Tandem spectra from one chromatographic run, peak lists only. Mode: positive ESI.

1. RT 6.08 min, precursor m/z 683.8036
{683.801, 100}
{615.644, 12}
{597.627, 12}
{506.563, 10}
{434.502, 10}
{641.538, 9}
{470.381, 9}
{333.369, 8}
{410.437, 8}
{235.048, 8}
{221.163, 8}
{323.055, 8}
{500.557, 8}
{265.201, 8}
{481.517, 8}
{565.587, 8}
{393.391, 7}
{463.497, 7}
{425.444, 7}
{580.741, 7}
{681.710, 7}
{368.409, 7}
{571.389, 7}
{618.646, 7}
{637.140, 7}
{295.108, 7}
{227.069, 7}
{429.427, 7}
{436.296, 7}
{437.498, 7}
{461.494, 7}
{515.520, 7}
{589.642, 7}
{359.360, 6}
{543.594, 6}
{637.632, 6}

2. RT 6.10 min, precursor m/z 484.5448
{452.501, 100}
{434.480, 75}
{484.544, 60}
{454.502, 32}
{453.504, 30}
{466.523, 21}
{435.485, 18}
{436.482, 15}
{211.204, 14}
{239.211, 9}
{455.502, 7}
{437.481, 7}
{256.252, 7}
{132.091, 6}
{212.204, 6}
{249.288, 5}
{467.527, 5}
{258.248, 5}
{240.219, 4}
{186.168, 4}
{468.525, 4}
{238.230, 4}
{164.198, 4}
{175.202, 4}
{248.283, 3}
{123.149, 3}
{159.143, 3}
{133.096, 3}
{213.203, 3}
{158.156, 3}
{203.225, 3}
{354.412, 3}
{481.524, 2}
{159.165, 2}
{176.160, 2}
{274.271, 2}

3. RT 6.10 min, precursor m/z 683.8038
{683.805, 100}
{681.760, 11}
{597.650, 8}
{552.721, 8}
{427.347, 6}
{480.491, 6}
{625.699, 6}
{241.054, 6}
{302.340, 6}
{365.349, 6}
{403.304, 6}
{135.078, 5}
{440.475, 5}
{278.084, 5}
{383.390, 5}
{551.454, 5}
{601.721, 5}
{672.658, 5}
{189.151, 5}
{361.422, 5}
{468.514, 5}
{600.082, 5}
{307.994, 5}
{565.587, 5}
{605.726, 5}
{593.112, 5}
{461.460, 5}
{514.563, 5}
{479.491, 5}
{622.726, 5}
{519.472, 4}
{586.612, 4}
{598.629, 4}
{243.253, 4}
{501.510, 4}

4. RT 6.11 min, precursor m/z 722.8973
{722.897, 100}
{423.460, 83}
{390.271, 76}
{443.470, 67}
{505.426, 65}
{243.249, 64}
{417.433, 63}
{661.218, 63}
{207.247, 62}
{269.104, 62}
{434.444, 62}
{483.147, 62}
{345.386, 59}
{208.205, 56}
{719.927, 55}
{337.356, 54}
{353.364, 54}
{660.134, 54}
{424.460, 53}
{599.307, 53}
{133.156, 51}
{137.168, 51}
{255.320, 51}
{381.423, 50}
{407.435, 50}
{703.845, 50}
{264.301, 49}
{659.352, 49}
{194.190, 47}
{203.182, 46}
{225.243, 46}
{434.494, 46}
{516.185, 46}
{329.348, 45}
{471.413, 45}
{583.488, 45}

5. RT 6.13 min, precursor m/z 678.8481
{678.856, 100}
{398.396, 53}
{548.635, 47}
{423.419, 45}
{460.532, 43}
{564.031, 42}
{401.488, 41}
{506.532, 41}
{603.382, 41}
{596.913, 40}
{454.365, 39}
{639.730, 39}
{302.310, 38}
{676.841, 38}
{401.153, 38}
{108.028, 37}
{301.303, 37}
{556.560, 36}
{165.187, 35}
{371.364, 35}
{308.287, 34}
{437.527, 34}
{521.461, 34}
{145.180, 33}
{179.165, 33}
{221.049, 33}
{497.552, 33}
{541.189, 33}
{612.779, 33}
{614.140, 33}
{337.272, 32}
{368.455, 32}
{166.179, 32}
{159.202, 31}
{432.335, 31}
{504.519, 31}

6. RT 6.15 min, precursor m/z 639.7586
{639.760, 100}
{513.552, 8}
{371.362, 8}
{387.402, 8}
{605.657, 6}
{507.975, 6}
{217.260, 5}
{365.406, 5}
{573.665, 5}
{192.248, 5}
{506.250, 5}
{385.869, 5}
{503.464, 5}
{619.775, 5}
{324.387, 5}
{450.361, 5}
{258.324, 4}
{592.468, 4}
{249.283, 4}
{553.607, 4}
{215.250, 4}
{558.439, 4}
{337.337, 4}
{424.288, 4}
{273.306, 4}
{413.276, 4}
{371.418, 4}
{435.170, 4}
{473.563, 4}
{437.402, 4}
{559.498, 4}
{591.441, 4}
{363.415, 4}
{418.047, 4}
{543.399, 4}
{559.427, 4}

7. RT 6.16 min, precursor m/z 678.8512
{678.859, 100}
{570.576, 66}
{135.153, 62}
{633.724, 62}
{661.819, 62}
{675.734, 61}
{363.025, 53}
{511.169, 53}
{283.328, 52}
{676.783, 52}
{371.038, 51}
{408.408, 51}
{424.435, 51}
{515.502, 51}
{669.544, 51}
{329.319, 49}
{173.164, 47}
{243.246, 47}
{207.150, 46}
{662.804, 46}
{161.161, 45}
{305.345, 45}
{265.243, 44}
{308.312, 44}
{475.180, 44}
{211.248, 42}
{255.295, 42}
{382.456, 42}
{467.072, 42}
{519.490, 42}
{191.245, 41}
{437.510, 41}
{331.403, 40}

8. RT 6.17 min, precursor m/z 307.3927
{305.323, 100}
{245.293, 58}
{238.008, 53}
{167.125, 50}
{218.212, 50}
{265.120, 48}
{105.128, 46}
{149.101, 44}
{95.132, 43}
{246.738, 43}
{288.361, 41}
{284.025, 38}
{305.380, 37}

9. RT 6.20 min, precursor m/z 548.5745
{548.573, 100}
{488.518, 40}
{204.102, 38}
{306.295, 34}
{177.183, 33}
{295.330, 33}
{307.826, 32}
{127.104, 29}
{189.192, 29}
{404.440, 29}
{407.407, 28}
{289.082, 27}
{418.450, 27}
{510.396, 27}
{546.682, 27}
{265.282, 27}
{281.318, 27}
{420.443, 27}
{207.173, 26}
{293.340, 26}
{171.159, 25}
{273.293, 25}
{158.159, 24}
{219.201, 24}
{313.357, 24}
{529.669, 24}
{147.160, 23}
{248.260, 23}
{403.442, 22}
{389.375, 21}
{473.983, 21}
{396.432, 21}
{418.151, 21}
{470.489, 21}
{275.310, 20}
{349.053, 20}

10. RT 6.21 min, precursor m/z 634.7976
{634.795, 100}
{301.307, 39}
{618.774, 37}
{553.597, 36}
{363.419, 33}
{617.773, 31}
{159.055, 30}
{353.162, 26}
{359.416, 26}
{425.436, 26}
{274.307, 25}
{363.116, 25}
{586.650, 25}
{619.790, 25}
{227.070, 25}
{349.370, 25}
{360.375, 25}
{445.955, 25}
{269.326, 24}
{367.425, 24}
{474.577, 24}
{318.819, 23}
{397.479, 23}
{545.619, 23}
{305.335, 22}
{342.389, 22}
{355.376, 22}
{357.435, 22}
{431.074, 22}
{169.145, 22}
{279.346, 22}
{137.102, 21}
{227.240, 21}
{369.426, 21}
{209.237, 21}
{569.683, 20}

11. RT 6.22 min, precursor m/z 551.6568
{551.657, 100}
{548.584, 18}
{218.197, 13}
{248.278, 12}
{213.217, 11}
{244.073, 10}
{301.300, 10}
{58.061, 10}
{231.229, 9}
{119.151, 9}
{271.319, 9}
{340.121, 9}
{188.164, 8}
{414.491, 8}
{425.440, 8}
{245.227, 8}
{354.371, 8}
{402.342, 8}
{468.140, 8}
{210.211, 8}
{277.261, 8}
{153.065, 8}
{549.643, 8}
{247.282, 7}
{279.336, 7}
{209.223, 7}
{294.053, 7}
{315.845, 7}
{465.495, 7}
{193.140, 7}
{225.258, 7}
{200.200, 7}
{215.259, 7}
{547.564, 7}
{186.802, 6}
{253.273, 6}

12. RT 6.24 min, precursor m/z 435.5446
{374.373, 100}
{390.327, 88}
{299.196, 77}
{399.358, 74}
{400.366, 74}
{356.282, 67}
{273.699, 66}
{172.046, 64}
{378.313, 64}
{132.125, 60}
{278.172, 60}
{265.217, 58}
{367.028, 58}
{266.223, 57}
{335.276, 57}
{355.370, 57}
{399.429, 57}
{364.760, 56}
{159.111, 55}
{371.271, 55}
{432.318, 55}
{372.315, 54}
{352.069, 51}
{396.305, 51}
{223.157, 49}
{267.272, 49}
{357.316, 49}
{375.366, 49}
{190.218, 48}
{234.211, 48}
{281.269, 48}
{375.289, 48}
{378.352, 48}
{236.262, 46}
{417.402, 46}
{115.987, 45}

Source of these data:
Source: Cyanobacteria
MS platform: maXis
Preparation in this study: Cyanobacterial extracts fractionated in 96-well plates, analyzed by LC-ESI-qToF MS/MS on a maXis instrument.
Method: LC-ESI-qToF MS/MS, maXis
Data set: Cyanobacteria
Repository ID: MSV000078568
